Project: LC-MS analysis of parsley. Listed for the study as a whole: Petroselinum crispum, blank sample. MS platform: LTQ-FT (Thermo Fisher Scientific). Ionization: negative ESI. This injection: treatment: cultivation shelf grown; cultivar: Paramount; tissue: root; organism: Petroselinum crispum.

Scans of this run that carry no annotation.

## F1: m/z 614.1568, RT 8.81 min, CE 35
M/Z, I [%]
605.8624, 19
595.8978, 21
583.5505, 75
580.8768, 62
567.2595, 60
523.9599, 100
468.9885, 25
467.8428, 23
272.0519, 20
194.2170, 17

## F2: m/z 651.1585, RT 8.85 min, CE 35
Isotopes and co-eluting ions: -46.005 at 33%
M/Z, I [%]
639.1775, 23
632.5906, 34
607.2766, 7
606.6109, 24
604.9225, 100
589.7272, 29
588.0721, 68
568.9132, 5
504.7790, 53

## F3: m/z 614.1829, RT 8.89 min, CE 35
M/Z, I [%]
604.5571, 23
595.7267, 54
593.7632, 46
591.7427, 32
569.7057, 37
568.6776, 34
567.8503, 100
523.7794, 37
467.8207, 75
308.1574, 58

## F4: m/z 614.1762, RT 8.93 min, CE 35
M/Z, I [%]
595.9670, 11
570.9841, 10
568.5381, 7
567.9327, 53
540.5804, 50
539.7708, 54
524.1073, 24
523.4636, 60
485.5347, 24
467.9808, 100

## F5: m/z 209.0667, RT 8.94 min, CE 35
M/Z, I [%]
194.0770, 9
191.2137, 4
182.0705, 4
181.0287, 14
166.1322, 4
165.0485, 42
164.0176, 7
163.0254, 100
161.1504, 5
146.8361, 16

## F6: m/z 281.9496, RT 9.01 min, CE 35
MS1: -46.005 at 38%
M/Z, I [%]
237.9139, 8
235.9019, 100

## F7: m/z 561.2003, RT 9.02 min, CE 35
M/Z, I [%]
543.8165, 100
542.9413, 26
538.0356, 92
533.0407, 17
517.5888, 42
516.8644, 55
493.2768, 38
472.8312, 61
339.1236, 27

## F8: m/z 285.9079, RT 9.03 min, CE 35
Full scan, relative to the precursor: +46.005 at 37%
M/Z, I [%]
268.0432, 6
239.9910, 100

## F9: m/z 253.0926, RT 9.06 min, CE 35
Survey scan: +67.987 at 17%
M/Z, I [%]
207.0435, 100
162.8650, 6

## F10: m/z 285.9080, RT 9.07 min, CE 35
M/Z, I [%]
241.8847, 5
240.0164, 100
197.9496, 3

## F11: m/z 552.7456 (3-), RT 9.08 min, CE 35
M/Z, I [%]
543.9796, 71
525.0552, 24
512.2359, 100
508.8766, 23
508.2248, 56
506.9015, 28
484.9752, 17
462.6373, 61
453.8723, 22
361.0686, 21

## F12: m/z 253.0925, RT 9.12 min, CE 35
M/Z, I [%]
207.0579, 100
162.8019, 5

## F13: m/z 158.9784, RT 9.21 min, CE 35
M/Z, I [%]
130.8702, 6
114.8925, 100

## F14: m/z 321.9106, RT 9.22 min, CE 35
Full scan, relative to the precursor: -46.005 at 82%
M/Z, I [%]
275.9972, 100
229.8250, 3

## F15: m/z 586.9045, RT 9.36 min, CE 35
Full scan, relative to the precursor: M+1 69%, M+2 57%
M/Z, I [%]
559.0139, 4
542.8994, 15
540.8332, 100
515.1307, 3
473.1337, 5
472.2502, 3
427.0596, 8

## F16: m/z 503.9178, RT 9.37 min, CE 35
M/Z, I [%]
459.0269, 6
389.9497, 43
389.0091, 100
388.1949, 40
386.9768, 28
276.0763, 6
274.9894, 35
274.0134, 19
273.0022, 31

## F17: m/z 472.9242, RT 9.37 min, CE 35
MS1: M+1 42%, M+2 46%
M/Z, I [%]
426.9691, 100

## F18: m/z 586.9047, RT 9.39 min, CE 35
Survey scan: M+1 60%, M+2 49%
M/Z, I [%]
540.9391, 100
473.1478, 5
427.0453, 4

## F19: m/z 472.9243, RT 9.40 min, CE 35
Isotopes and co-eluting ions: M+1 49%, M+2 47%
M/Z, I [%]
427.0098, 100

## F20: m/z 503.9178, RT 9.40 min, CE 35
M/Z, I [%]
458.9402, 3
389.9589, 28
388.9900, 100
388.2180, 33
387.0736, 31
276.0674, 5
275.0083, 34
274.0606, 15
273.0388, 31

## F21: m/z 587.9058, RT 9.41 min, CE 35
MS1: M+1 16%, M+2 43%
M/Z, I [%]
543.2121, 6
541.9160, 100
474.0427, 5

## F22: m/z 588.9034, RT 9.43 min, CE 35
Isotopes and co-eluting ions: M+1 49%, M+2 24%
M/Z, I [%]
543.0656, 100
542.3648, 27
475.0629, 8
429.0099, 4
272.9891, 3

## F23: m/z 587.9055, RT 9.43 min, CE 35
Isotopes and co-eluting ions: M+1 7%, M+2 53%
M/Z, I [%]
541.9949, 100
541.3416, 25

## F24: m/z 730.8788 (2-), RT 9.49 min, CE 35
M/Z, I [%]
656.9484, 7
616.8242, 100
615.8277, 42
614.8474, 21
502.9077, 55
501.9335, 27
500.9135, 33
389.0030, 6
386.9243, 11
272.9756, 10

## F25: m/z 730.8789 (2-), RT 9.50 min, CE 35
M/Z, I [%]
616.8526, 100
616.0002, 38
614.8511, 21
503.0015, 52
501.9064, 19
500.8812, 29
389.0363, 6
388.1576, 6
386.9343, 9
272.9306, 10

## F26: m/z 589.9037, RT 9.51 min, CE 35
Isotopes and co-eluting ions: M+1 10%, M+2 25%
M/Z, I [%]
543.9875, 100
543.2404, 16
475.9099, 10
474.7818, 14
429.9522, 3
273.1328, 17

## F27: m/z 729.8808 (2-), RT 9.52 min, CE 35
M/Z, I [%]
674.0175, 6
656.0423, 19
615.8541, 93
614.7756, 100
501.9731, 46
500.9594, 75
387.9965, 6
387.1169, 15
274.0178, 4
272.9528, 13

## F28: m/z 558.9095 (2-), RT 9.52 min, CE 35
M/Z, I [%]
514.8389, 77
488.8834, 100
486.7595, 14
470.8289, 66
468.9729, 12
456.2360, 21
444.7838, 82
443.1691, 13
429.1566, 14
400.0417, 39

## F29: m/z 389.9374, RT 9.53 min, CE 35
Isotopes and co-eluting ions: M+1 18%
M/Z, I [%]
345.8792, 6
275.9744, 58
274.9925, 100
273.9909, 54
273.0154, 26

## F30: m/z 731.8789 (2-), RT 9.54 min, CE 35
M/Z, I [%]
617.8400, 100
616.8498, 72
615.8596, 33
614.8713, 10
503.9876, 37
502.9545, 52
501.9073, 32
500.9097, 17
386.9653, 12
273.0159, 11
